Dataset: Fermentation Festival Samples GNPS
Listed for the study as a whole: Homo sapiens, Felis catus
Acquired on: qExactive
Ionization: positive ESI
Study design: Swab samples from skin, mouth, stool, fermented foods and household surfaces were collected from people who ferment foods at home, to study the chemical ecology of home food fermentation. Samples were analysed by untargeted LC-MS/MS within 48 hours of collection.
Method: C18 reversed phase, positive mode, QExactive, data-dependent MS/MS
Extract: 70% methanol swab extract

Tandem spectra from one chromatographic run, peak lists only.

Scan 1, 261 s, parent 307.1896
111.0805 19
159.0803 21
191.1063 100
205.1221 20
207.1012 23
243.1738 25
261.1846 27
271.1689 29
289.1794 80
307.1878 81

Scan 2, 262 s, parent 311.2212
109.1015 49
125.0962 46
127.1117 100
155.1064 66
165.1273 42
209.1169 75
237.1117 48
275.2000 87
293.2097 60
311.2188 66

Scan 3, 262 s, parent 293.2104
107.0858 40
125.0962 37
133.1011 40
149.0959 68
151.1116 77
163.1115 61
177.1271 45
223.1325 48
275.2000 100
293.2105 85

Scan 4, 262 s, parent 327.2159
109.1015 38
111.0806 31
119.0857 35
121.1013 32
137.0957 46
147.1164 28
245.1894 46
263.2002 56
273.1846 62
291.1948 100

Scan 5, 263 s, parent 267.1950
105.0337 52
107.0858 19
109.0649 29
121.1013 20
123.0805 29
133.1010 19
137.0958 19
163.0751 40
249.1845 100
267.1950 55

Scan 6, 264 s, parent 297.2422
107.0858 50
109.1014 100
121.1012 67
123.1169 48
133.1011 32
135.1167 53
137.1323 33
147.1166 38
261.2209 43
279.2313 74

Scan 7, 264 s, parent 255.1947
107.0858 86
109.1014 57
113.0960 34
121.1013 72
125.0961 100
135.1167 41
141.0906 29
191.1792 32
201.1633 47
237.1843 66

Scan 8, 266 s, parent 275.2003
105.0701 19
107.0494 20
107.0857 19
109.1014 17
119.0856 22
133.1011 27
147.1166 26
149.0959 28
211.2054 18
275.1999 100

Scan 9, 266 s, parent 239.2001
105.0337 16
109.1014 45
121.1013 17
123.0806 24
123.1168 19
133.1011 19
147.1167 16
163.0752 15
203.1792 29
211.2053 100

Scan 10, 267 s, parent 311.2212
107.0858 37
109.1014 65
125.0961 44
127.1117 40
133.1012 42
137.0960 39
139.1116 41
155.1064 56
275.2000 100
293.2104 99

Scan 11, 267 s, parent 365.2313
109.1014 26
123.0806 22
137.0959 45
145.1009 23
163.1116 40
165.0908 39
179.1064 26
207.1378 55
291.1934 34
365.2299 100

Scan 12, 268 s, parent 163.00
105.0338 18
116.9663 22
139.9820 100

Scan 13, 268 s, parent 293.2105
107.0494 46
107.0858 56
133.1012 50
137.0960 43
149.0959 64
151.1116 97
163.1114 76
177.1274 64
275.2001 100
293.2104 58

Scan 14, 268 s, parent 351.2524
105.0701 70
107.0858 86
109.1014 83
119.0856 92
133.1011 77
135.1168 75
147.1166 76
161.1324 100
259.2051 89
277.2159 88

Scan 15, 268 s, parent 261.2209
121.1014 18
135.1167 18
145.1012 11
147.1166 16
161.1324 13
163.1115 46
175.1479 12
177.1273 12
243.2102 40
261.2207 100

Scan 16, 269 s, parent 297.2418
107.0858 51
109.1014 80
121.1013 93
127.1118 70
135.1167 100
149.1324 77
233.2259 49
243.2102 40
261.2208 54
279.2313 45

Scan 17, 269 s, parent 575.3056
125.0961 33
157.0858 15
175.0963 31
189.1119 50
213.1118 52
227.1274 100
245.1377 17
369.1897 15
383.2057 20
387.2008 17

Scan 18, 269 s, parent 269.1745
107.0858 82
109.1013 48
121.1013 89
133.1011 47
135.1167 76
149.1323 100
159.1166 88
177.1273 42
205.1949 44
269.1732 58

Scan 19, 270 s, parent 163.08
105.0338 18
116.9663 25
139.9820 100

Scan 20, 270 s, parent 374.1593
105.0337 6
147.0439 100
149.0596 54
191.0701 17

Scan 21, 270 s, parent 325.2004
107.0494 50
109.1014 31
119.0857 25
135.1167 25
151.0754 44
163.1113 33
179.1063 44
193.1223 100
289.1793 46
325.1979 37

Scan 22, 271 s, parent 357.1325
105.0336 16
147.0438 93
149.0595 100
191.0699 64
223.1318 4

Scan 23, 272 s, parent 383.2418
109.1012 94
123.0806 45
145.1008 41
149.0957 42
151.1119 72
179.1065 61
193.1223 100
245.1889 74
273.1848 44
291.1953 96

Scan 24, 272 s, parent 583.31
183.0993 7
197.0782 7
211.0937 13
213.1116 4
227.1273 9
395.2034 34
409.2188 21
423.1968 14
437.2133 7
583.3067 100

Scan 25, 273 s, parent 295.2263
107.0857 52
109.1014 54
119.0855 33
121.1012 42
125.0961 55
133.1010 52
135.1167 42
137.0960 46
151.1116 87
277.2154 100

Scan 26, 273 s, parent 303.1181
109.1015 4
116.9662 19
183.0129 20
197.0287 6
257.0858 100
280.1020 39
303.1197 14

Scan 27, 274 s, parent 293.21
107.0858 33
133.1012 32
137.0959 57
149.0960 42
151.1116 100
163.1114 53
177.1270 33
223.1326 30
275.2001 66
293.2104 83

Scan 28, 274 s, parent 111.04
111.0442 52
111.0806 100
111.0920 29

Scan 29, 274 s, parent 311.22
107.0858 44
109.1014 68
121.1012 44
125.0961 41
127.1117 36
133.1012 43
155.1065 50
247.2052 35
275.2000 92
293.2111 100

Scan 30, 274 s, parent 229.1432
109.1014 100
111.0806 5
113.0599 12
119.0855 10
137.0962 5
155.1065 15
173.1170 27
229.1424 47

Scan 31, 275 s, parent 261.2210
121.1014 25
133.1012 20
135.1167 19
147.1168 18
149.0233 18
149.0961 47
161.1324 25
163.1116 16
243.2103 57
261.2209 100

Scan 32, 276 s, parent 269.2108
107.0858 45
109.1014 32
121.1013 59
123.1168 46
135.0805 51
135.1168 35
141.1272 100
215.1794 43
233.1893 43
251.2002 61

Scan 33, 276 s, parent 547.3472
107.0858 18
125.0961 100
143.1065 23
171.1013 26
189.1119 89
217.1430 20
227.1273 28
245.1379 23
369.2266 25
387.2374 35

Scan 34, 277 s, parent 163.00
105.0338 49
116.9663 22
139.9820 100

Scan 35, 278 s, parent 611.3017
125.0962 3
189.1119 4
197.0781 12
211.0937 29
213.1117 6
227.1274 12
423.1977 52
437.2140 29
611.3016 100

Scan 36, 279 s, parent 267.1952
107.0857 35
109.1016 7
119.0856 6
121.1011 6
123.0806 5
125.0961 100
133.1008 7
141.0908 6
151.1112 5
249.1840 7

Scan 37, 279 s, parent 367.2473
152.9945 13
162.9788 15
180.9894 100
199.0000 5
237.0517 4
293.2103 8
367.2484 4

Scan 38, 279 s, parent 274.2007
123.0805 83
141.0909 100
151.0752 38
169.0856 15
187.0962 13

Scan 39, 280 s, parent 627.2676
125.0959 14
189.1112 14
213.1119 61
227.1272 100
245.0690 21
263.0793 15
439.1637 75
453.1791 41
457.1742 25
627.2653 16

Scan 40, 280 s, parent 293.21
107.0858 25
119.0857 22
121.1012 21
133.1010 24
149.0961 33
151.1116 100
163.1116 25
177.1270 28
275.2000 41
293.2093 90

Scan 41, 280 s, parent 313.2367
107.0858 15
121.1010 16
133.1012 15
135.1167 14
151.1117 17
165.1273 16
259.2051 14
268.2630 19
277.2157 100
295.2261 82

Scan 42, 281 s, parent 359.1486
105.0338 65
121.0285 83
163.0751 86
179.0701 100

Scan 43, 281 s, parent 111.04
109.5459 4
109.6293 5
111.0446 37
111.0807 100
111.0918 13

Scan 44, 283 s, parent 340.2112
120.9954 10
153.0910 14
179.0703 8
195.1013 10
219.1371 9
221.1168 74
259.1687 47
277.1794 16
287.1636 100
305.1743 22

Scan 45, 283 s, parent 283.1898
107.0495 38
107.0857 71
109.1014 100
121.1011 40
125.0960 82
135.0806 29
153.0907 35
167.1066 33
189.1115 27
265.1801 33

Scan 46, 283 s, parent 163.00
105.0338 60
116.9664 21
139.9820 100

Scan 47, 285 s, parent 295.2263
107.0857 38
109.1014 34
121.1012 26
125.0960 32
135.1166 25
147.1166 25
151.1116 25
165.1271 36
277.2156 100
295.2263 48

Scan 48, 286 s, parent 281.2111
107.0858 15
109.1015 20
119.0856 11
121.1012 12
137.0959 26
147.1167 15
151.1116 65
165.1273 14
263.2003 100
281.2106 95

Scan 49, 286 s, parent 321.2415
107.0857 20
109.0650 23
125.0962 24
165.1272 100
177.1272 17
237.1481 33
245.0693 19
261.2209 81
303.2309 64
321.2415 60

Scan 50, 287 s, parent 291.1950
109.1014 30
137.0959 44
145.1010 24
163.1116 36
179.1066 21
189.1272 22
207.1377 67
245.1895 45
273.1845 36
291.1947 100

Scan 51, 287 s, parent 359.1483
105.0337 66
121.0285 82
163.0751 100
179.0700 100

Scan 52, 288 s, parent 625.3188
125.0961 5
189.1121 6
211.0937 47
227.1274 21
437.2139 78
625.3182 100

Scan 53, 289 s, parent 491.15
105.0337 81
149.0595 100
197.0118 11
267.0535 12
273.0772 5
334.0955 60
345.0638 5
371.0795 29
475.1056 78
476.1088 10

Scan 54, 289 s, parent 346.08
105.0337 100
149.0596 56
220.9921 11
247.0077 28
273.0234 18
291.0338 19

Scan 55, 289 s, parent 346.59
105.0338 100
106.0370 8
149.0596 56
150.0629 6
220.9921 13
247.0077 28
248.0097 6
273.0234 17
291.0338 18

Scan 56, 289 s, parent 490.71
105.0338 82
149.0596 100
197.0119 12
267.0535 13
273.0772 5
334.0956 66
345.0639 5
371.0796 31
475.1057 86
476.1093 9

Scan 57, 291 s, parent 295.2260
107.0858 81
109.1016 70
119.0857 53
121.1013 57
125.0961 93
133.1012 52
135.1167 59
151.1115 64
179.1428 50
277.2158 100

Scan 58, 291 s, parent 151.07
105.0338 70
106.0371 57
107.0394 100

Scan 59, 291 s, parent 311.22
109.1014 54
119.0857 51
121.1016 31
123.0805 46
133.1011 48
137.0961 74
151.1116 59
155.1066 100
275.1996 61
293.2107 92

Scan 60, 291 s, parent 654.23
337.1042 55
338.1075 100
339.1100 92
340.1126 53

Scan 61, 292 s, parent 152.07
105.0338 5
106.0372 21
107.0398 9
108.0413 22
152.0676 100

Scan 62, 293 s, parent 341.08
105.0338 100
148.9888 8
149.0596 77
163.0751 14
210.9887 6
218.9939 5
237.0045 15
263.0201 12
281.0305 21

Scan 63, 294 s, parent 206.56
105.0337 100
179.0011 13
197.0119 53

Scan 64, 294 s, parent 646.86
105.0337 11
125.0959 4
133.0857 4
149.0596 100
150.0631 11
189.1118 11
227.1277 15
333.2044 6
337.1041 9
527.2389 5

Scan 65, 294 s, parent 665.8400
149.0599 11
229.0748 31
247.0850 16
333.1723 17
337.1038 100
338.1077 45
351.1202 15
351.1810 45
369.1944 45
370.1976 6

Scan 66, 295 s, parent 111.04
104.8316 100

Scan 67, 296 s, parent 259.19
107.0857 18
117.0912 4
125.0961 100
135.0804 10
143.1065 15
153.0907 11
171.1013 17
189.1119 58

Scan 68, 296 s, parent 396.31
149.0594 2
282.2789 6
337.2039 3
355.2146 10
373.2256 30
391.2372 2
396.3103 100

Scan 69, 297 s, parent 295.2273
107.0858 30
109.1014 27
121.1013 29
125.0961 21
133.1011 24
135.1169 24
151.1116 21
179.1065 31
277.2156 100
295.2242 50

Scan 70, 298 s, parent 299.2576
109.1013 100
111.1170 56
119.0855 44
123.1168 76
133.1010 57
141.1272 66
147.1165 52
155.1427 75
161.1322 53
245.2257 65

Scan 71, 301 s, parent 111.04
102.3888 100

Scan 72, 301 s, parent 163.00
105.0338 21
116.9663 25
139.9820 100

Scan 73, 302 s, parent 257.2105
109.1014 100
119.0856 26
121.1011 31
123.1169 54
133.1011 33
137.1323 30
147.1167 24
203.1792 64
211.2055 29
221.1899 27

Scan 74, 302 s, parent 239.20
109.1014 100
119.0857 28
121.1012 36
123.1169 63
133.1011 36
137.1323 29
147.1166 34
193.1949 28
203.1792 83
221.1895 41

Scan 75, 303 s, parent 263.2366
109.1014 51
119.0856 27
121.1012 34
123.1169 30
133.1010 36
147.1166 30
161.1324 27
175.1479 24
245.2259 94
263.2364 100

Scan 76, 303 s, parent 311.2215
107.0858 9
109.0651 11
109.1014 13
121.1012 10
142.9384 12
151.1115 14
167.1067 12
247.2053 21
275.2002 20
293.2108 100

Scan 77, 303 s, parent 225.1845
105.0337 28
107.0856 21
109.1014 81
119.0860 20
123.1170 34
133.1011 32
151.1115 32
189.1637 49
197.1897 86
207.1740 100

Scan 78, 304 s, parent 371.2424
107.0858 20
109.1012 21
125.0961 100
127.1117 48
135.0801 7
171.1014 23
189.1121 34
227.1274 11
285.0080 8
371.2379 7

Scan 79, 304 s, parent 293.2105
107.0857 5
145.1011 6
149.0960 14
151.1116 8
163.1116 18
179.1427 8
223.1326 15
247.2052 8
275.2001 14
293.2105 100

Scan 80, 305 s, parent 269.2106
107.0859 45
109.1015 64
121.1013 50
133.1013 40
135.1169 44
169.1583 71
209.1897 100
215.1790 38
251.2006 65
269.2113 97

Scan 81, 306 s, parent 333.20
105.0338 13
106.0371 6
149.0596 100
150.0629 88
333.2032 51

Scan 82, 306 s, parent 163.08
105.0338 34
116.9663 25
119.0493 53
139.9820 100

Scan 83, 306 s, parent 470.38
109.1013 6
135.1170 4
198.1485 15
216.1592 100
250.2534 5
262.2517 7
280.2630 45
298.2735 40
452.3745 9
470.3836 32

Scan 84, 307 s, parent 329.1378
105.0338 14
119.0493 32
149.0596 74
163.0752 100

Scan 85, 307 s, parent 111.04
111.0443 38
111.0556 5
111.0807 100
111.0919 29

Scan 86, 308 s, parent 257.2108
109.1014 49
111.1168 14
113.0963 100
119.0854 13
121.1012 14
123.1167 23
133.1013 22
137.1324 15
203.1793 37
211.2057 14

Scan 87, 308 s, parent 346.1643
105.0337 6
119.0493 22
149.0596 71
163.0752 100

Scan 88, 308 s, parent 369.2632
107.0858 24
121.1013 28
133.1012 15
135.1168 37
149.1323 15
151.1116 15
161.1323 21
179.1429 100
277.2159 24
308.2946 13

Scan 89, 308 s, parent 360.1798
105.0338 13
149.0596 100
163.0752 11
177.0908 69
279.2311 4

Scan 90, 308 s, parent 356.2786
121.1014 15
128.1433 22
142.1589 84
184.1697 20
261.2209 25
278.2474 19
293.2102 32
296.2580 100
338.2694 14
356.2789 44

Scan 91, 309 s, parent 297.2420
107.0858 52
109.1014 63
121.1013 100
123.1169 47
135.1167 66
149.1324 37
155.1427 32
243.2107 38
261.2210 62
279.2314 45

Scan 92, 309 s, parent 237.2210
107.0858 39
109.0650 51
109.1014 52
121.1013 70
123.1169 39
135.1167 77
149.1324 62
163.1478 35
219.2104 100
237.2210 98

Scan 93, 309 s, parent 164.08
105.0339 2
106.0371 5
113.9637 2
116.9664 2
117.9661 4
119.0493 8
120.0526 36
139.9821 5
140.9818 14
164.0787 100

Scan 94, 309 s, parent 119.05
106.0414 3
107.0493 5
109.0651 42
119.0493 100

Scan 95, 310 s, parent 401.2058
271.0695 6
289.0809 4
345.1432 32
401.2056 100

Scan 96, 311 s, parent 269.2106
107.0857 17
109.1013 20
113.0963 17
121.1013 25
125.0961 58
135.1167 19
141.1272 34
155.1065 100
223.2054 25
251.2005 19

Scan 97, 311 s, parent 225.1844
105.0337 10
105.0702 15
109.1014 34
119.0495 10
123.1167 18
149.0123 9
149.0958 7
165.1638 12
197.1898 100
207.1375 12

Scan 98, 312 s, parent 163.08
105.0338 100
139.9819 25

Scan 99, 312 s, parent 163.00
105.0337 100
139.9819 16

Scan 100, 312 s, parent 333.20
105.0337 12
106.0371 6
109.1013 4
149.0596 76
150.0630 68
333.2031 100
